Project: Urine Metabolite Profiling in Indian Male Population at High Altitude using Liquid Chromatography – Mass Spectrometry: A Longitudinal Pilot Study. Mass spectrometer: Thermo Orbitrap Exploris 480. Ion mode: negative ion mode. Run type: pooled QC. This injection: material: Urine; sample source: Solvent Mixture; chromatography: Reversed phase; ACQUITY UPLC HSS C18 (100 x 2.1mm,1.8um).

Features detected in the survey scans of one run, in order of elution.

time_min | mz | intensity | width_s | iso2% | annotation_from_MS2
7.31 | 329.1594 | 6.6e7 | 8 | - | C16H25O7-
7.31 | 441.1749 | 1.9e7 | 8 | - |
7.33 | 341.1228 | 2.1e8 | 8 | 2 | C16H21O8-
7.33 | 356.1522 | 5.5e7 | 5 | - | C17H26NO5S-
7.33 | 275.0914 | 3.9e7 | 4 | - |
7.33 | 683.2531 | 2.9e7 | 5 | - |
7.33 | 331.1387 | 2.8e7 | 9 | - |
7.34 | 435.2218 | 8.8e7 | 5 | 3 | C20H35O10-
7.34 | 220.0971 | 5.1e7 | 5 | - | C12H14NO3-
7.34 | 213.0219 | 3.3e7 | 6 | - |
7.34 | 253.1072 | 1.8e7 | 4 | - |
7.36 | 481.2061 | 1.1e8 | 4 | - | C24H33O10-
7.36 | 613.3570 | 5.1e7 | 4 | - | C32H53O11-
7.36 | 319.1387 | 4.0e7 | 5 | - |
7.36 | 685.2692 | 2.4e7 | 5 | - |
7.38 | 387.1645 | 3.0e7 | 7 | - |
7.38 | 201.1125 | 3.0e7 | 5 | - |
7.38 | 259.0272 | 2.9e7 | 6 | - |
7.38 | 193.0346 | 1.8e7 | 6 | - |
7.39 | 343.1384 | 3.4e8 | 5 | 2 | C16H23O8-
7.39 | 352.0846 | 2.0e8 | 5 | 4 | C16H18NO6S-
7.39 | 687.2845 | 7.3e7 | 4 | - |
7.39 | 249.1122 | 2.0e7 | 4 | - |
7.41 | 331.1751 | 1.5e8 | 5 | - | C16H27O7-
7.41 | 583.3103 | 5.3e7 | 4 | - | C30H47O11-
7.41 | 419.1906 | 4.7e7 | 4 | - | C19H31O10-
7.41 | 675.3210 | 2.8e7 | 4 | - |
7.41 | 316.1213 | 2.6e7 | 4 | - |
7.43 | 294.1336 | 5.7e7 | 4 | - | C15H20NO5-
7.43 | 495.2216 | 3.4e7 | 4 | - |
7.43 | 297.1808 | 2.3e7 | 4 | - |
7.43 | 511.2166 | 2.0e7 | 4 | - |
7.43 | 624.3366 | 1.9e7 | 5 | - |
7.44 | 511.2892 | 1.5e8 | 4 | 6 | C27H43O9-
7.46 | 461.2375 | 1.0e8 | 9 | 15 | C22H37O10-
7.46 | 407.1696 | 7.5e7 | 5 | 4 | C21H27O8-
7.46 | 429.1749 | 6.3e7 | 5 | - | C20H29O10-
7.46 | 231.0323 | 5.6e7 | 6 | 5 | C9H11O5S-
7.46 | 227.1280 | 4.1e7 | 8 | - | C12H19O4-
7.46 | 271.1541 | 1.9e7 | 14 | - |
7.48 | 417.2113 | 1.2e8 | 10 | 4 | C20H33O9-
7.48 | 367.1383 | 5.4e7 | 7 | - | C18H23O8-
7.48 | 411.2008 | 3.2e7 | 6 | - |
7.48 | 227.0375 | 3.1e7 | 6 | - |
7.48 | 215.0375 | 2.5e7 | 7 | - |
7.48 | 339.1799 | 2.0e7 | 7 | - |
7.48 | 441.2113 | 1.8e7 | 6 | - |
7.49 | 222.1127 | 2.7e8 | 4 | - | C12H16NO3-
7.49 | 345.1540 | 1.3e8 | 5 | - | C16H25O8-
7.49 | 425.1800 | 3.4e7 | 6 | - | C21H29O9-
7.49 | 423.1644 | 2.7e7 | 5 | 40 |
7.51 | 178.0503 | 6.8e7 | 23 | - | C9H8NO3-
7.51 | 343.1748 | 5.9e7 | 10 | - | C17H27O7-
7.51 | 354.1365 | 2.9e7 | 5 | - |
7.51 | 251.1279 | 2.4e7 | 8 | - |
7.51 | 300.1263 | 2.2e7 | 8 | - |
7.51 | 330.1369 | 2.2e7 | 4 | - |
7.51 | 359.0792 | 1.9e7 | 6 | - |
7.56 | 443.1541 | 4.6e8 | 5 | 4 | C20H27O11-
7.56 | 409.1851 | 1.3e8 | 5 | - | C21H29O8-
7.56 | 909.4090 | 8.3e7 | 5 | 19 |
7.56 | 853.3466 | 5.0e7 | 3 | 10 |
7.56 | 887.3157 | 4.4e7 | 4 | - |
7.58 | 465.2474 | 3.5e8 | 6 | 5 |
7.58 | 931.5024 | 1.0e8 | 4 | 18 | C50H75O16-
7.58 | 875.4402 | 5.2e7 | 4 | 18 |
7.58 | 501.2238 | 2.0e7 | 6 | 35 |
7.58 | 341.1955 | 2.0e7 | 6 | - |
7.60 | 433.2062 | 5.3e7 | 6 | 3 |
7.60 | 811.4094 | 3.0e7 | 4 | - |
7.60 | 835.4092 | 2.6e7 | 5 | 13 |
7.61 | 229.0531 | 1.6e8 | 7 | 5 | C10H13O4S-
7.61 | 487.2530 | 3.9e7 | 6 | - | C24H39O10-
7.61 | 245.1384 | 3.1e7 | 5 | - |
7.61 | 389.1802 | 3.0e7 | 4 | - |
7.61 | 429.2112 | 2.2e7 | 5 | - |
7.63 | 369.1539 | 8.0e7 | 7 | 2 | C18H25O8-
7.63 | 509.2735 | 7.2e7 | 4 | - | C27H41O9-
7.63 | 333.1907 | 1.9e7 | 15 | - |
7.65 | 178.0503 | 6.8e7 | 9 | - | C9H8NO3-
7.65 | 411.2007 | 6.6e7 | 5 | - |
7.65 | 345.1904 | 4.9e7 | 14 | 3 | C17H29O7-
7.68 | 409.1852 | 1.9e8 | 5 | 3 | C21H29O8-
7.70 | 292.0386 | 8.5e7 | 6 | 5 | C12H10N3O4S-
7.70 | 301.1645 | 4.7e7 | 4 | - | C15H25O6-
7.70 | 495.2944 | 4.3e7 | 4 | - |
7.70 | 443.2269 | 2.3e7 | 6 | 4 |
7.71 | 413.2164 | 1.6e8 | 4 | 4 | C21H33O8-
7.71 | 250.1439 | 2.3e7 | 5 | - |
7.71 | 446.2895 | 2.2e7 | 5 | - |
7.73 | 393.1903 | 1.2e8 | 5 | 3 | C21H29O7-
7.73 | 419.2270 | 5.2e7 | 4 | - | C20H35O9-
7.73 | 357.1904 | 4.1e7 | 12 | 3 | C18H29O7-
7.75 | 197.8072 | 4.7e7 | 10 | - |
7.75 | 371.1696 | 3.4e7 | 6 | - |
7.75 | 567.3153 | 3.3e7 | 4 | 7 |
7.76 | 185.1176 | 2.6e7 | 4 | - |
7.78 | 195.8101 | 4.1e7 | 14 | - |
7.78 | 465.2475 | 3.2e7 | 9 | - | Androsterone glucuronide, C25H38O8 [M-H]-
7.78 | 407.1696 | 2.5e7 | 5 | - | C21H27O8-
7.78 | 378.1002 | 2.3e7 | 7 | - |
7.78 | 431.2270 | 2.2e7 | 5 | - |
7.78 | 373.1312 | 1.8e7 | 8 | - |
7.80 | 489.2687 | 1.4e8 | 5 | 5 | C24H41O10-
7.81 | 528.2617 | 7.5e7 | 10 | 5 | C26H42NO8S-
7.81 | 315.1802 | 2.3e7 | 5 | - | C16H27O6-
7.83 | 197.8072 | 5.6e7 | 5 | - |
7.85 | 367.1570 | 3.3e7 | 7 | - |
7.85 | 359.2061 | 3.0e7 | 18 | 2 | C18H31O7-
7.85 | 347.2061 | 2.6e7 | 14 | 5 | C17H31O7-
7.88 | 311.0948 | 1.8e7 | 7 | 6 | C15H19O5S-
7.91 | 395.2059 | 2.4e8 | 6 | 3 | C21H31O7-
7.91 | 371.2060 | 2.3e7 | 16 | - | C19H31O7-
7.93 | 471.2580 | 3.0e7 | 12 | 5 |
7.95 | 413.2164 | 4.1e7 | 8 | - | C21H33O8-
7.95 | 227.1280 | 2.7e7 | 7 | - | C12H19O4-
7.98 | 178.0503 | 7.4e7 | 20 | - | C9H8NO3-
8.00 | 378.1729 | 4.5e7 | 5 | - | C20H28NO4S-
8.00 | 162.0224 | 4.4e7 | 5 | - |
8.03 | 393.1904 | 2.5e7 | 4 | - | C21H29O7-
8.03 | 160.8414 | 2.3e7 | 17 | - |
8.03 | 491.2843 | 1.9e7 | 5 | - |
8.05 | 293.1748 | 1.4e8 | 4 | - |
8.05 | 179.0707 | 3.0e7 | 4 | - | C10H11O3-
8.05 | 397.1852 | 1.8e7 | 9 | 5 |
8.08 | 369.1726 | 1.6e8 | 8 | 2 |
8.08 | 510.2511 | 2.4e7 | 11 | 6 | C26H40NO7S-
8.12 | 267.1228 | 1.9e8 | 5 | - | C14H19O5-
8.12 | 397.2215 | 9.8e7 | 5 | 3 | C21H33O7-
8.13 | 160.8414 | 2.6e7 | 7 | - |
8.20 | 178.0503 | 7.8e7 | 12 | 1 | C9H8NO3-
8.20 | 380.1886 | 1.8e7 | 4 | - | C20H30NO4S-
8.27 | 411.2008 | 2.8e7 | 4 | 3 | C21H31O8-
8.46 | 197.8072 | 9.9e7 | 38 | - |
8.46 | 178.0503 | 8.5e7 | 16 | - | C9H8NO3-
8.46 | 160.8415 | 5.3e7 | 20 | - |
8.46 | 199.8042 | 4.8e7 | 41 | - |
8.48 | 162.8385 | 5.3e7 | 33 | - |
8.51 | 160.8415 | 5.4e7 | 9 | - |
8.57 | 449.2527 | 1.9e8 | 5 | 5 | C25H37O7-
8.57 | 485.2293 | 3.2e7 | 5 | 31 |
8.59 | 178.0503 | 8.1e7 | 12 | - | C9H8NO3-
8.61 | 197.8072 | 1.1e8 | 12 | - |
8.72 | 178.0503 | 8.0e7 | 13 | - | C9H8NO3-
8.80 | 160.8415 | 5.7e7 | 16 | - |
8.82 | 164.8355 | 1.8e7 | 11 | - |
8.87 | 197.8072 | 1.3e8 | 13 | 46 |
8.93 | 178.0503 | 8.0e7 | 8 | - | C9H8NO3-
8.93 | 160.8415 | 5.4e7 | 8 | 100 |
8.95 | 197.8072 | 1.3e8 | 8 | - |
8.96 | 199.8042 | 6.1e7 | 8 | - |
9.14 | 804.5731 | 1.9e7 | 63 | - |
9.38 | 160.8414 | 4.3e7 | 8 | - |
9.47 | 178.0503 | 8.8e7 | 39 | - | C9H8NO3-
9.60 | 197.8072 | 1.7e8 | 39 | - |
9.60 | 199.8042 | 8.1e7 | 39 | - |
9.60 | 201.8012 | 1.8e7 | 40 | - |
9.71 | 178.0503 | 7.0e7 | 17 | - | C9H8NO3-
9.71 | 160.8414 | 2.5e7 | 10 | - |
9.76 | 197.8072 | 1.6e8 | 11 | - |
9.87 | 195.8103 | 1.6e8 | 106 | - |
9.87 | 199.8042 | 9.5e7 | 17 | 22 |
10.00 | 197.8072 | 1.4e8 | 6 | - |
10.23 | 197.8072 | 1.5e8 | 14 | - |
10.31 | 199.8042 | 8.0e7 | 22 | - |
10.31 | 134.8943 | 6.9e7 | 7 | - |
10.31 | 136.8913 | 2.1e7 | 5 | - |
10.39 | 178.0503 | 2.7e7 | 8 | - | C9H8NO3-
10.50 | 178.0503 | 2.5e7 | 17 | - | C9H8NO3-
10.57 | 197.8072 | 1.4e8 | 17 | - |
10.83 | 265.1469 | 4.4e7 | 41 | 5 |
14.08 | 178.0503 | 2.1e7 | 4 | - | C9H8NO3-
14.09 | 132.8675 | 6.4e7 | 4 | - |
14.09 | 134.8647 | 4.1e7 | 4 | - |
14.09 | 190.9277 | 2.8e7 | 3 | - |
14.11 | 146.9381 | 1.9e7 | 4 | - |
14.11 | 237.0323 | 1.8e7 | 5 | - |
14.13 | 229.0349 | 8.6e7 | 6 | - |
14.13 | 178.0503 | 5.5e7 | 16 | - | C9H8NO3-
14.14 | 160.8414 | 5.4e7 | 8 | 103 |
14.14 | 224.0609 | 4.2e7 | 12 | - |
14.14 | 246.0739 | 2.5e7 | 15 | - |
14.26 | 197.8072 | 1.6e8 | 13 | 46 |
14.26 | 195.8103 | 1.2e8 | 22 | - |
14.27 | 116.9283 | 2.0e7 | 4 | - |
14.37 | 178.0503 | 4.5e7 | 21 | - | C9H8NO3-
14.39 | 197.8072 | 1.0e8 | 21 | - |
14.79 | 197.8072 | 7.1e7 | 37 | 1 |
14.99 | 178.0503 | 3.9e7 | 37 | - | C9H8NO3-
15.35 | 178.0503 | 3.4e7 | 8 | - | C9H8NO3-
15.36 | 197.8072 | 6.0e7 | 8 | - |
15.49 | 178.0503 | 3.2e7 | 8 | - | C9H8NO3-
15.52 | 197.8072 | 6.0e7 | 8 | - |
15.64 | 178.0503 | 3.0e7 | 25 | - | C9H8NO3-
